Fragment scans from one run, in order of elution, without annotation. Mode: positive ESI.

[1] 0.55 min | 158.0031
158.003 3
148.018 2
130.008 2
125.002 100
106.992 64
97.008 45
78.997 15

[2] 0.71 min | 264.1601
264.160 100
246.150 1
246.112 2
228.102 1
222.880 1
220.134 1
218.117 1
218.081 1
204.103 1
202.123 1
190.086 1
178.086 1
164.921 13
162.091 1
82.945 1
80.948 1

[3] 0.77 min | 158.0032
158.003 2
148.019 2
130.008 2
125.003 100
120.024 1
106.992 51
102.970 1
97.008 42
84.960 5
78.997 10

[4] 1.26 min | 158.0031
158.003 2
148.018 2
130.008 2
125.003 100
112.112 2
106.992 53
97.008 42
78.997 11

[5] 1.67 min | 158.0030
158.003 2
148.018 2
130.008 2
125.003 100
106.992 51
97.008 41
78.997 10

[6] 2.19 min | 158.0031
158.003 3
148.019 2
130.008 2
125.003 100
112.076 1
106.992 53
97.008 42
78.997 10

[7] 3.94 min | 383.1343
383.129 100
365.121 65
348.148 21
347.151 29
347.113 50
337.127 40
329.139 22
329.107 21
319.156 26
319.119 51
301.143 29
301.108 47
291.123 27
273.112 49
259.097 36
257.117 25
255.101 28
231.102 22
227.107 35
215.106 25
213.091 23
201.090 22
189.091 25
187.112 21
173.096 23
171.117 21
157.102 20
145.101 21

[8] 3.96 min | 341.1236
324.145 44
323.112 100
306.134 42
305.136 43
305.101 61
295.116 64
277.142 37
277.106 83
275.024 35
263.090 35
259.134 35
259.096 59
249.111 43
231.139 37
231.102 68
217.122 39
217.086 43
215.107 34
203.107 42
189.090 43
187.111 37
175.076 38
173.096 41
161.096 36
159.117 34
159.081 34
147.081 36
145.101 40

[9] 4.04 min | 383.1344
366.161 46
365.164 39
365.121 100
347.151 65
347.113 70
337.129 59
329.135 47
329.102 41
319.119 100
305.104 38
301.144 43
301.108 76
291.124 33
277.108 33
273.112 67
259.096 41
255.102 34
245.117 41
231.101 42
229.123 44
227.107 42
215.108 36
213.091 40
211.113 34
203.107 34
189.091 38
187.112 34
173.097 40

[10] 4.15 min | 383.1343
366.164 41
365.167 40
365.119 100
348.151 40
347.151 54
347.113 88
337.129 67
329.139 47
329.102 39
319.155 41
319.119 84
301.144 66
301.107 72
291.124 37
275.127 39
273.113 64
259.095 46
255.102 41
245.117 38
231.102 50
229.123 40
227.108 44
215.107 40
213.091 63
203.107 46
201.090 41
189.091 41
175.076 38

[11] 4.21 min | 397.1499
397.147 100
380.135 36
379.140 64
362.125 26
361.129 47
351.145 24
343.118 33
333.135 62
319.114 23
315.123 51
305.139 24
297.112 29
291.128 26
287.128 48
287.093 25
273.113 38
271.134 29
269.117 36
259.132 25
259.096 28
245.117 29
241.123 29
229.122 30
227.107 33
215.107 23
201.091 26
171.117 27
157.101 25

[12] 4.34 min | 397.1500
397.147 100
380.135 26
379.139 64
362.126 28
361.129 59
351.146 29
343.155 25
343.118 36
333.135 62
319.119 25
315.123 60
301.108 29
291.123 27
287.128 45
273.112 37
271.134 29
269.117 32
259.098 22
245.117 27
241.122 34
231.101 26
227.107 35
215.107 28
213.092 23
199.112 25
189.091 30
185.097 28
175.075 21

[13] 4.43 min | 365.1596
365.163 100
348.145 15
347.153 49
347.114 42
333.145 21
329.140 35
329.103 15
319.153 28
319.121 28
301.144 45
301.109 30
287.131 15
283.133 22
273.146 18
273.112 25
259.134 20
255.138 22
255.101 15
241.123 19
231.101 18
229.122 18
227.106 22
215.107 15
213.127 16
213.091 18
199.113 18
171.117 18
157.101 18

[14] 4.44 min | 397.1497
380.133 47
379.139 100
362.126 35
361.126 60
351.146 57
343.118 54
333.135 100
319.119 45
315.159 38
315.123 79
305.139 47
301.108 44
291.122 38
287.128 72
273.113 64
269.117 65
259.133 34
245.118 49
241.123 38
231.102 41
227.107 48
215.107 41
201.091 37
199.112 35
189.092 36
173.096 39
159.081 37
157.101 37

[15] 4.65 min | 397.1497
397.145 100
380.134 27
379.177 23
379.136 64
362.125 26
361.170 23
361.127 53
351.144 37
343.148 26
343.122 28
333.171 21
333.134 58
319.119 26
315.159 27
315.123 50
305.140 26
287.128 43
273.112 33
269.118 24
245.118 28
241.123 33
231.101 22
227.107 36
217.122 21
215.107 22
203.107 23
161.096 21
159.081 21

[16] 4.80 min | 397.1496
379.184 55
379.134 71
365.129 48
362.126 43
361.166 55
361.129 83
351.144 61
343.118 44
333.134 100
319.118 47
315.159 60
315.123 74
305.139 44
287.128 68
273.112 65
269.117 48
259.132 40
245.118 59
241.123 44
231.100 43
229.123 41
227.107 54
215.107 48
185.096 41
157.102 40
142.098 41
135.080 46
131.073 52

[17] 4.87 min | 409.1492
409.144 100
391.177 21
391.134 33
373.170 21
373.124 27
363.143 18
355.155 14
349.129 13
345.170 15
345.134 33
331.118 13
327.160 20
327.123 24
317.139 16
299.165 13
299.128 25
285.113 13
271.133 16
257.118 17
253.122 14
241.122 15
239.107 14
229.121 13
215.107 15
175.076 23
173.096 12
147.080 19
109.065 13

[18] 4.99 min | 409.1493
409.143 100
391.178 16
391.134 34
373.172 15
373.124 21
363.142 18
355.154 12
345.171 11
345.134 30
327.160 20
327.123 24
317.139 13
303.122 12
299.128 23
285.146 13
285.118 14
271.133 13
257.117 13
243.102 14
241.124 13
229.121 12
225.128 11
215.109 15
175.075 22
173.096 12
109.065 12
107.086 11
95.049 11

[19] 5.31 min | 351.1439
351.142 100
333.170 15
333.133 26
315.159 14
315.123 12
305.139 16
293.135 8
287.164 14
287.128 21
273.112 9
269.152 9
269.118 11
259.133 12
245.117 11
243.138 8
241.122 11
231.137 8
227.107 8
217.123 8
213.127 8
203.107 8
199.112 11
185.132 7
185.096 8
171.117 8
159.117 9
157.101 8
123.081 7

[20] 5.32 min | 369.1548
369.151 64
352.146 40
351.264 40
351.144 100
334.136 48
333.171 36
333.133 89
323.149 44
315.123 45
305.139 95
291.123 38
287.163 32
287.128 75
277.143 39
273.113 40
259.133 72
245.118 47
241.123 43
231.138 38
227.108 33
217.122 33
209.079 31
203.106 40
189.091 31
187.111 35
173.096 34
161.096 31
109.065 35

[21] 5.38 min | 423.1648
423.162 100
405.194 10
405.150 28
391.137 11
387.140 16
377.159 13
359.148 27
345.133 13
341.138 17
331.154 10
313.143 14
299.128 14
295.132 11
285.148 11
271.132 10
267.137 9
253.122 11
243.138 9
215.107 10
213.127 9
187.111 9
173.096 10
171.117 9
161.096 9
159.080 10
145.101 10
135.080 9
123.080 9

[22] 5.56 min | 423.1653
423.160 100
405.194 13
405.150 31
391.141 10
387.186 20
387.139 15
359.187 11
359.150 26
345.134 14
341.176 17
341.142 19
323.164 11
313.144 13
299.129 16
295.134 11
283.133 10
271.133 12
269.154 11
257.118 10
241.123 12
199.112 12
187.112 11
173.097 11
171.117 11
147.081 18
145.101 13
121.065 15
109.065 12

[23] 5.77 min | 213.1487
213.146 100
195.137 17
195.102 23
177.128 17
173.117 18
167.107 22
155.107 17
153.091 27
149.133 17
149.096 21
145.042 20
139.075 21
137.096 23
135.117 22
125.060 24
123.117 46
121.101 29
119.086 17
111.081 19
109.101 62
109.065 19
107.086 31
99.044 25
97.065 20
95.086 35
95.049 19
93.070 24
81.070 16

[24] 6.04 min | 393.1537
393.152 100
375.182 19
375.143 24
357.170 16
357.133 8
347.149 13
339.158 9
333.133 10
331.154 7
329.176 17
329.139 13
315.160 10
315.123 8
311.164 10
311.128 8
301.144 11
287.164 9
287.128 9
283.169 9
283.133 11
269.152 9
269.119 9
255.138 9
199.111 9
189.091 8
157.102 7
107.086 8
93.070 8

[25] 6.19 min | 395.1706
395.168 100
377.158 30
363.144 11
359.186 13
359.148 23
349.165 17
335.150 12
331.154 34
317.138 19
313.179 11
313.143 17
303.159 14
299.128 16
297.185 25
289.142 12
285.148 18
271.133 17
257.155 13
257.117 11
243.138 11
229.123 12
211.112 11
183.116 11
159.117 11
145.101 12
135.080 11
119.086 11
97.065 11

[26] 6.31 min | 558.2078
558.208 100
430.295 74
414.302 1
413.295 1
412.285 6
398.269 1
394.275 1
372.254 4
314.248 1
296.238 2
228.175 19
226.159 12
224.144 2
215.167 5
214.159 4
212.144 7
211.135 1
200.143 6
198.128 2
188.144 3
186.128 12
185.120 2
184.112 3
172.112 2
160.112 6
158.097 3
146.096 1
120.081 1

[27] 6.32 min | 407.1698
407.168 100
389.206 12
389.154 22
375.144 7
371.189 10
371.145 11
361.164 9
347.149 7
343.192 9
343.153 18
329.176 7
329.139 7
325.180 9
325.143 8
315.159 8
311.165 8
301.144 8
297.149 9
283.133 11
269.154 9
255.138 8
243.138 7
241.123 7
119.085 7
109.065 8
107.086 7
97.065 7
95.049 7

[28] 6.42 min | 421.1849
421.190 100
403.215 9
403.173 26
385.161 18
375.181 8
359.185 8
357.171 15
343.152 9
339.195 8
339.158 9
329.176 8
315.160 11
311.163 9
297.149 8
283.134 8
255.137 9
241.122 11
237.128 8
227.106 9
187.111 9
171.117 8
151.075 8
147.080 9
119.086 11
109.065 11
107.086 11
97.065 9
83.049 8

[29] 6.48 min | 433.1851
433.189 100
415.219 5
415.174 11
401.157 6
397.163 7
387.179 6
369.210 5
369.168 10
365.279 5
351.158 5
341.174 6
327.157 7
267.138 5
173.096 5
161.097 6
159.117 5
157.102 6
151.075 5
145.102 5
135.081 5
133.101 6
123.081 5
123.042 6
109.101 5
109.065 6
107.086 5
95.086 5
95.049 6

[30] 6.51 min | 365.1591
365.157 100
347.186 29
347.148 37
329.175 26
329.139 19
319.191 12
319.155 22
311.164 12
305.138 11
301.180 23
301.144 29
287.164 12
287.128 15
283.169 15
283.133 12
273.149 14
259.133 12
255.138 16
241.160 12
241.123 14
213.128 12
199.113 12
173.096 11
171.117 13
157.101 11
145.101 13
135.081 11
115.075 15

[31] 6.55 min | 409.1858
409.189 100
392.176 20
391.174 47
374.166 21
373.162 29
363.181 21
345.169 31
331.153 22
327.159 28
313.144 18
309.149 16
299.164 29
285.149 24
271.133 16
243.138 19
237.110 17
215.107 18
183.117 15
177.091 18
171.117 16
161.097 16
159.081 17
157.101 15
133.101 17
121.101 16
119.086 17
107.086 18
95.049 18

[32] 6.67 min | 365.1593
365.157 100
347.186 32
347.149 35
329.175 28
329.138 23
319.155 20
305.139 15
301.180 26
301.144 26
287.164 14
287.128 14
283.169 17
283.133 15
273.149 16
259.170 13
259.133 16
255.138 17
241.123 14
217.123 17
213.128 13
173.096 15
171.117 15
157.101 14
145.101 16
133.101 13
124.076 16
109.065 15
107.086 14

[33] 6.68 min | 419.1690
419.167 100
401.204 11
401.151 10
387.140 6
383.186 6
383.147 5
375.179 5
359.148 4
357.168 6
355.191 7
355.154 5
337.181 7
327.160 5
309.184 5
281.152 5
197.079 6
175.112 5
159.117 4
157.101 5
151.075 5
149.096 5
137.058 6
123.042 9
121.101 5
119.086 6
109.065 5
97.065 4
95.086 5

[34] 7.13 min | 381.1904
381.195 100
364.184 24
363.181 29
346.172 17
345.170 24
335.185 13
321.169 18
317.175 28
299.164 22
285.149 15
271.170 13
257.154 14
243.139 15
233.116 14
223.095 16
209.078 27
195.100 14
189.091 13
179.106 19
177.090 18
175.112 15
173.133 13
173.096 13
149.096 15
123.081 15
109.065 15
97.065 14
95.086 17

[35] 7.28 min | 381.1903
381.194 100
364.184 36
363.184 27
346.172 28
345.169 31
335.187 13
317.175 29
300.167 14
299.164 17
285.149 15
275.164 13
273.185 12
271.169 18
237.110 14
209.078 34
195.100 14
193.084 16
179.105 16
145.101 15
139.075 13
123.080 19
123.042 14
121.101 15
109.065 18
107.086 16
97.065 16
95.086 16
93.070 14

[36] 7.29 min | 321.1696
321.167 100
303.159 43
303.122 8
285.148 15
275.164 23
275.128 8
274.922 8
261.149 15
257.154 24
243.138 11
233.152 19
229.159 9
229.123 11
225.127 8
215.143 9
201.127 9
175.111 8
173.132 8
159.117 9
157.102 10
145.101 9
135.081 8
121.101 8
119.086 8
109.065 8
107.086 9
95.086 8
93.070 8

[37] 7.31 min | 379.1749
379.173 100
362.167 12
361.201 9
361.163 20
347.148 12
343.194 10
343.153 11
333.169 13
319.155 16
315.196 12
315.159 25
301.143 15
297.149 12
273.149 10
269.154 14
255.137 13
187.111 10
173.096 12
171.117 11
161.096 10
159.117 11
157.101 13
145.101 10
121.101 12
107.086 10
97.065 10
95.086 12
93.070 9

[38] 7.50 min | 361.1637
361.163 100
343.192 11
343.153 13
325.181 7
325.144 6
315.195 4
315.159 9
301.144 6
297.186 5
297.148 6
269.154 6
255.138 5
241.159 5
241.124 5
225.128 4
213.127 4
209.133 6
187.112 4
183.117 4
169.101 5
157.102 4
145.101 5
137.059 5
123.080 4
109.065 4
99.044 4
97.065 5
95.086 5

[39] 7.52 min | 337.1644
337.162 100
319.191 26
319.153 32
301.180 24
301.143 17
291.159 16
277.144 17
273.182 15
273.151 19
259.134 16
255.138 11
245.154 18
235.133 21
231.138 15
217.123 14
213.128 12
193.085 11
189.128 12
171.117 12
151.075 14
145.101 13
131.086 14
123.080 12
121.101 13
109.065 13
107.086 15
97.065 13
95.086 12

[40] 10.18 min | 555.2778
555.284 31
425.216 8
365.194 6
351.178 7
311.148 11
295.152 9
277.141 7
267.120 10
253.105 11
251.125 9
237.111 33
235.130 10
223.094 8
221.115 10
211.094 7
209.078 10
197.079 9
195.100 14
193.083 16
181.084 25
179.068 13
177.090 10
165.052 11
137.058 36
136.050 7
123.080 11
123.042 100
121.063 16

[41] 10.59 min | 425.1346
357.147 100
351.178 2
311.146 1
307.152 1
295.152 5
277.141 1
253.141 2
253.105 1
251.126 2
237.110 15
235.130 2
223.095 2
221.115 1
209.079 2
197.078 1
195.099 4
193.084 4
181.084 4
179.104 1
179.068 5
177.089 3
165.052 1
163.073 1
137.057 6
123.080 2
123.042 13
121.062 2
95.086 1

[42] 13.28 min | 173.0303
173.030 4
167.951 2
150.014 100
149.941 15
145.035 1
132.004 18
131.930 5
122.019 61
104.009 1
99.003 11
97.008 2
90.903 5
80.993 1

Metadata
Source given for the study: environmental samples
Acquired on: Q Exactive
Extract: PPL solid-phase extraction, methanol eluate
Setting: dark incubation experiment
Material: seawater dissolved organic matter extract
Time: initial
Project: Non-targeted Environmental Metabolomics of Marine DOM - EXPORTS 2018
